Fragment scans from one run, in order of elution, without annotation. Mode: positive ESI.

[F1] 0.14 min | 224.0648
- (87.5409, 11.8)
- (90.8157, 9.5)
- (151.3712, 9.7)
- (158.5083, 13.6)
- (199.5092, 11.3)
- (224.0656, 100.0)

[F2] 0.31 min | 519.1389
- (79.0067, 2.4)
- (79.0701, 2.3)
- (81.0602, 2.4)
- (82.9286, 2.7)
- (91.0577, 22.3)
- (149.0450, 13.0)
- (167.0556, 43.8)
- (219.0874, 2.5)
- (239.0959, 5.2)
- (239.8289, 3.0)
- (281.0508, 10.6)
- (283.0299, 12.3)
- (299.0612, 100.0)
- (344.9753, 26.1)
- (359.0283, 6.4)
- (415.0367, 11.0)
- (437.2428, 2.6)
- (447.3453, 3.2)
- (455.5490, 3.1)
- (471.1092, 2.9)
- (475.3942, 3.0)

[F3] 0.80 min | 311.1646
- (84.0445, 2.6)
- (84.0810, 2.1)
- (106.0266, 3.8)
- (115.0861, 3.8)
- (116.0706, 4.7)
- (137.0239, 7.6)
- (137.0459, 76.0)
- (143.1180, 100.0)
- (158.0926, 8.9)
- (165.0997, 3.3)
- (175.1191, 46.8)
- (251.1023, 3.0)
- (252.0871, 2.5)

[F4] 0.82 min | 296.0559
- (84.9598, 13.0)
- (108.0420, 87.2)
- (109.0498, 7.5)
- (126.0527, 6.4)
- (152.0568, 38.5)
- (157.0167, 6.8)
- (192.9932, 40.0)
- (201.0304, 3.4)
- (209.9960, 3.8)
- (211.0035, 15.6)
- (227.0705, 2.0)
- (245.0807, 3.7)
- (273.0762, 12.1)
- (291.0861, 7.2)
- (296.0558, 100.0)

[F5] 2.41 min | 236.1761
- (122.0839, 1.9)
- (122.0967, 7.4)
- (165.0555, 1.7)
- (177.0548, 2.5)
- (177.1388, 70.1)
- (190.1228, 2.4)
- (194.1652, 12.9)
- (236.1785, 100.0)

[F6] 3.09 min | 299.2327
- (86.0966, 12.1)
- (140.1435, 28.9)
- (158.1541, 2.1)
- (186.1490, 100.0)
- (299.2348, 4.6)

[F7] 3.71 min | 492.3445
- (82.0479, 1.2)
- (86.0967, 6.8)
- (178.1592, 47.9)
- (194.0827, 1.5)
- (218.1556, 5.5)
- (236.2027, 6.5)
- (275.2119, 2.2)
- (313.8831, 1.5)
- (333.2182, 2.5)
- (333.2552, 5.9)
- (345.2900, 30.1)
- (350.4039, 1.8)
- (359.3053, 12.7)
- (391.2989, 7.2)
- (408.2728, 1.4)
- (448.3204, 1.7)
- (480.4189, 1.4)
- (492.3459, 100.0)

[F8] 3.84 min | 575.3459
- (86.0966, 4.9)
- (89.0599, 2.3)
- (120.0808, 4.8)
- (140.1435, 100.0)
- (174.1276, 2.0)
- (253.2276, 63.9)
- (277.1179, 2.2)
- (281.2224, 29.9)
- (287.2109, 4.3)
- (295.1275, 2.2)
- (410.2643, 3.9)
- (575.3468, 4.9)

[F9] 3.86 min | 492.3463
- (86.0967, 1.9)
- (136.1126, 0.9)
- (158.0345, 1.0)
- (178.1593, 40.2)
- (218.1543, 8.6)
- (236.2016, 4.9)
- (289.2284, 1.4)
- (303.2432, 1.7)
- (333.2535, 42.0)
- (347.2697, 5.7)
- (349.2871, 0.9)
- (361.2487, 1.0)
- (379.2608, 5.9)
- (448.3182, 1.9)
- (492.3444, 100.0)

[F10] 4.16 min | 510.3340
- (86.0965, 3.7)
- (131.0496, 1.2)
- (136.1129, 1.0)
- (154.0867, 0.8)
- (168.2079, 0.8)
- (178.1592, 31.0)
- (183.1128, 1.1)
- (209.0811, 1.0)
- (317.2588, 23.0)
- (351.2436, 10.4)
- (363.2654, 3.5)
- (393.2906, 36.4)
- (415.1896, 0.8)
- (439.2949, 4.0)
- (445.5434, 0.8)
- (510.3332, 100.0)

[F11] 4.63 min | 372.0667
- (98.9843, 100.0)
- (174.9924, 37.2)
- (250.9997, 20.9)
- (327.0084, 8.3)

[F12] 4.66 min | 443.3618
- (152.0818, 10.5)
- (206.1290, 50.6)
- (223.1557, 6.4)
- (224.1396, 2.0)
- (241.1659, 8.0)
- (277.2024, 19.6)
- (295.2126, 100.0)
- (369.2876, 18.0)

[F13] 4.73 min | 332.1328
- (87.0441, 4.3)
- (95.0342, 5.4)
- (96.0547, 55.9)
- (111.0417, 7.1)
- (139.1355, 5.9)
- (149.0601, 13.0)
- (152.1415, 2.3)
- (160.0167, 36.0)
- (196.1130, 12.8)
- (210.0925, 6.2)
- (212.1079, 4.9)
- (243.0723, 28.0)
- (244.0803, 7.9)
- (260.0749, 100.0)
- (279.2310, 4.4)
- (332.1324, 86.4)

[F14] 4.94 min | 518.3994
- (86.0963, 2.1)
- (136.1123, 3.2)
- (140.1436, 5.4)
- (144.1024, 4.4)
- (174.1286, 3.3)
- (178.1591, 13.0)
- (218.1549, 9.1)
- (287.2102, 3.5)
- (303.2426, 100.0)
- (317.2584, 6.0)
- (331.2373, 3.3)
- (359.3061, 2.7)
- (518.3956, 97.9)

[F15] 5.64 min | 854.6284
- (178.1591, 3.8)
- (204.1748, 27.2)
- (222.1855, 5.3)
- (302.1511, 100.0)
- (854.6272, 16.8)

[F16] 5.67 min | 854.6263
- (178.1590, 4.2)
- (204.1748, 26.0)
- (222.1855, 5.2)
- (302.1511, 100.0)
- (854.6270, 16.7)

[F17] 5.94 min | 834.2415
- (91.0575, 85.2)
- (149.0450, 18.8)
- (167.0556, 46.9)
- (221.0842, 19.8)
- (225.0436, 31.5)
- (226.0440, 10.6)
- (239.0951, 69.2)
- (240.0958, 14.4)
- (241.0915, 18.6)
- (281.0504, 5.3)
- (285.0090, 43.0)
- (286.0099, 13.1)
- (287.0064, 21.5)
- (299.0612, 100.0)
- (300.0621, 34.2)
- (301.0587, 36.3)
- (344.9763, 11.5)
- (355.0700, 83.2)
- (356.0710, 42.0)
- (357.0685, 66.1)
- (359.0297, 24.1)
- (360.0308, 11.5)
- (361.0267, 18.1)
- (373.0808, 11.3)
- (417.0358, 11.3)
- (418.9930, 5.4)
- (420.9929, 10.8)
- (431.0887, 5.8)

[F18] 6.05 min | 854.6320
- (81.0701, 2.6)
- (95.0857, 2.8)
- (109.1013, 2.1)
- (178.1590, 3.9)
- (204.1749, 27.0)
- (222.1850, 4.4)
- (302.1511, 100.0)
- (854.6266, 17.1)

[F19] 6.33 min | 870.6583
- (163.1480, 4.1)
- (206.1905, 34.8)
- (224.2007, 3.9)
- (304.1667, 100.0)
- (870.6570, 15.9)

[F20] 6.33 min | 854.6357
- (81.0701, 3.5)
- (107.0856, 2.1)
- (109.1014, 2.6)
- (178.1592, 2.6)
- (187.0752, 4.2)
- (204.1749, 29.4)
- (222.1850, 4.8)
- (302.1510, 100.0)
- (367.3576, 5.1)
- (854.6268, 18.2)

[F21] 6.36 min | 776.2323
- (91.0575, 64.9)
- (114.0742, 2.4)
- (149.0448, 12.0)
- (167.0559, 27.2)
- (223.0642, 23.4)
- (225.0440, 20.5)
- (227.0227, 6.3)
- (239.0953, 3.4)
- (266.9997, 2.3)
- (268.9792, 10.5)
- (281.0517, 11.2)
- (285.0093, 56.1)
- (297.0825, 10.5)
- (299.0611, 77.2)
- (303.0190, 4.2)
- (341.0180, 3.5)
- (342.9974, 4.1)
- (344.9760, 2.3)
- (355.0703, 100.0)
- (359.0288, 64.7)
- (371.1017, 38.2)
- (373.0816, 11.0)
- (393.2354, 2.2)
- (415.0362, 3.1)
- (429.0896, 27.7)
- (445.1217, 9.2)
- (447.3449, 3.3)
- (503.1093, 6.9)

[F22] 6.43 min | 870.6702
- (95.0857, 3.8)
- (163.1481, 6.1)
- (178.1591, 2.4)
- (206.1905, 36.5)
- (224.2014, 2.4)
- (304.1667, 100.0)
- (870.6574, 15.1)

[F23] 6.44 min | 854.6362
- (81.0702, 2.4)
- (95.0857, 2.5)
- (107.0854, 2.2)
- (178.1594, 2.6)
- (187.0759, 2.3)
- (204.1748, 27.2)
- (222.1855, 6.5)
- (302.1511, 100.0)
- (367.3581, 2.7)
- (854.6267, 17.4)

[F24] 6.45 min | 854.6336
- (81.0701, 2.9)
- (95.0859, 2.2)
- (107.0857, 2.2)
- (109.1012, 2.6)
- (187.0754, 2.8)
- (204.1750, 26.1)
- (222.1853, 5.4)
- (302.1511, 100.0)
- (323.2600, 2.5)
- (854.6262, 20.2)

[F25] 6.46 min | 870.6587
- (95.0856, 2.0)
- (163.1483, 6.8)
- (206.1906, 37.6)
- (224.2018, 2.2)
- (304.1668, 100.0)
- (870.6567, 19.4)

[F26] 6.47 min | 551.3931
- (88.0217, 25.5)
- (116.0530, 100.0)
- (164.0199, 18.9)

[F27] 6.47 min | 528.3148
- (82.0049, 3.0)
- (91.1038, 3.6)
- (188.0179, 19.0)
- (233.0221, 3.6)
- (331.3676, 3.8)
- (483.4573, 5.7)
- (517.0828, 4.0)
- (528.3149, 100.0)

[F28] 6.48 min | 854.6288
- (81.0700, 3.6)
- (95.0856, 2.5)
- (107.0859, 2.3)
- (109.1014, 2.3)
- (178.1588, 2.5)
- (187.0752, 4.2)
- (204.1748, 29.4)
- (222.1863, 5.4)
- (302.1511, 100.0)
- (854.6256, 18.0)

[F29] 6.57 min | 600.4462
- (85.1013, 3.0)
- (133.0648, 6.9)
- (161.0598, 33.5)
- (163.0756, 13.1)
- (167.0702, 7.2)
- (179.0708, 11.6)
- (189.0547, 5.9)
- (193.0860, 5.7)
- (207.0654, 55.1)
- (221.0808, 17.0)
- (223.0972, 2.5)
- (235.0603, 50.2)
- (239.0915, 12.9)
- (249.0759, 3.2)
- (267.0861, 100.0)
- (299.1117, 7.6)
- (339.3253, 2.4)
- (447.3425, 2.2)
- (551.3936, 2.6)

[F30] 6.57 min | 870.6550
- (121.1012, 2.1)
- (163.1481, 9.4)
- (206.1906, 32.6)
- (304.1667, 100.0)
- (870.6520, 19.3)

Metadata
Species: Amycolatopsis
Instrument: Q-Exactive
Preparation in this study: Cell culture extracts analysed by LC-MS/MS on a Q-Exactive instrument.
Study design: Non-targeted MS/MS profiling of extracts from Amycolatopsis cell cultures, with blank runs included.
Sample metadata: method: Q-Exactive LC-MS/MS; material: cell culture extract
Title: Amycolatopsis Extracts
Accession: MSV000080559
